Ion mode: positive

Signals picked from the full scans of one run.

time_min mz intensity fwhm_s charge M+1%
5.51 110.020 1.6e1 7 - -
5.51 115.967 1.4e1 21 - -
5.51 177.066 7.1e0 3 - -
5.51 829.212 6.5e0 3 - -
5.52 130.974 3.2e1 4 - -
5.52 755.263 1.7e1 3 - -
5.54 182.990 1.7e1 6 - -
5.55 158.003 1.5e1 6 - -
5.56 186.960 2.9e1 4 - -
5.57 102.015 5.8e0 6 - -
5.58 201.018 1.7e1 5 - -
5.58 124.960 4.1e0 4 - -
5.59 156.965 1.1e1 4 - -
5.59 143.959 8.1e0 3 - -
5.60 100.014 4.1e0 4 - -
5.61 112.961 9.9e0 3 - -
5.61 102.035 6.2e0 10 - -
5.61 111.521 5.1e0 6 - -
5.62 155.005 3.2e1 11 - -
5.63 139.965 7.7e0 8 - -
5.63 159.966 7.1e0 2 - -
5.64 171.996 1.0e1 4 - -
5.64 468.255 4.1e0 4 - -
5.65 149.028 4.1e0 5 - -
5.66 110.022 1.6e1 16 - -
5.67 829.167 7.1e0 4 - -
5.67 660.214 7.1e0 6 - -
5.67 114.986 5.0e0 3 - -
5.67 431.183 4.1e0 5 - -
5.70 156.972 7.9e0 8 - -
5.71 241.882 8.1e0 4 - -
5.72 137.987 7.1e0 2 - -
5.72 112.976 7.0e0 3 - -
5.72 121.962 4.1e0 4 - -
5.72 285.180 8.1e0 3 - -
5.73 159.971 1.3e1 2 - -
5.73 143.045 4.1e0 3 - -
5.74 771.214 2.5e1 4 - -
5.74 111.521 1.1e1 3 - -
5.77 128.958 3.6e1 5 - -
5.77 112.019 1.9e1 4 - -
5.77 130.013 6.1e0 4 - -
5.78 156.010 5.1e0 5 - -
5.78 666.212 1.2e1 5 - -
5.78 171.998 1.2e1 5 - -
5.78 112.967 1.2e1 3 - -
5.78 114.975 9.1e0 9 - -
5.79 580.131 1.1e1 3 - -
5.80 143.967 9.1e0 7 - -
5.80 140.991 6.1e0 4 - -
5.80 116.975 5.1e0 5 - -
5.81 754.243 1.0e1 3 - -
5.82 186.962 3.1e1 5 - -
5.82 558.165 2.8e1 3 - -
5.83 155.002 3.1e1 5 - -
5.83 100.512 1.3e1 8 - -
5.83 201.012 2.1e1 8 - -
5.84 659.171 5.1e0 5 - -
5.84 111.524 4.1e0 4 - -
5.85 115.972 1.4e1 4 - -
5.85 139.991 1.4e1 7 - -
5.87 112.021 1.7e1 5 - -
5.89 171.151 8.1e0 4 - -
5.89 139.042 1.9e1 5 - -
5.89 121.034 1.0e1 4 - -
5.89 236.175 9.1e0 5 - -
5.89 391.293 6.1e0 3 - -
5.90 149.952 7.1e0 5 - -
5.92 201.015 2.0e1 17 - -
5.92 182.994 1.8e1 10 - -
5.93 186.966 3.4e1 4 - -
5.93 110.022 2.2e1 7 - -
5.93 100.511 1.5e1 3 - -
5.94 128.955 4.3e1 38 - -
5.94 130.973 4.3e1 7 - -
5.95 158.006 1.7e1 9 - -
5.95 1705.758 1.1e1 4 - -
5.95 149.957 8.6e0 3 - -
5.95 142.967 8.1e0 11 - -
5.97 100.510 1.7e1 3 - -
5.98 155.002 3.7e1 7 - -
5.98 102.029 6.1e0 4 - -
5.99 115.968 1.8e1 4 - -
5.99 151.966 4.1e0 6 - -
6.00 184.991 7.2e0 5 - -
6.01 110.018 1.3e1 5 - -
6.03 159.966 1.1e1 7 - -
6.04 112.018 1.9e1 13 - -
6.04 185.988 1.3e1 7 - -
6.04 117.962 7.1e0 4 - -
6.04 469.135 5.9e0 4 - -
6.04 144.992 4.1e0 3 - -
6.05 112.522 5.1e0 5 - -
6.05 113.021 4.1e0 3 - -
6.05 699.200 3.0e1 4 - -
6.07 182.988 2.3e1 5 - -
6.07 142.972 1.1e1 4 - -
6.07 112.960 1.0e1 8 - -
6.07 145.960 7.1e0 5 - -
6.08 130.970 3.6e1 9 - -
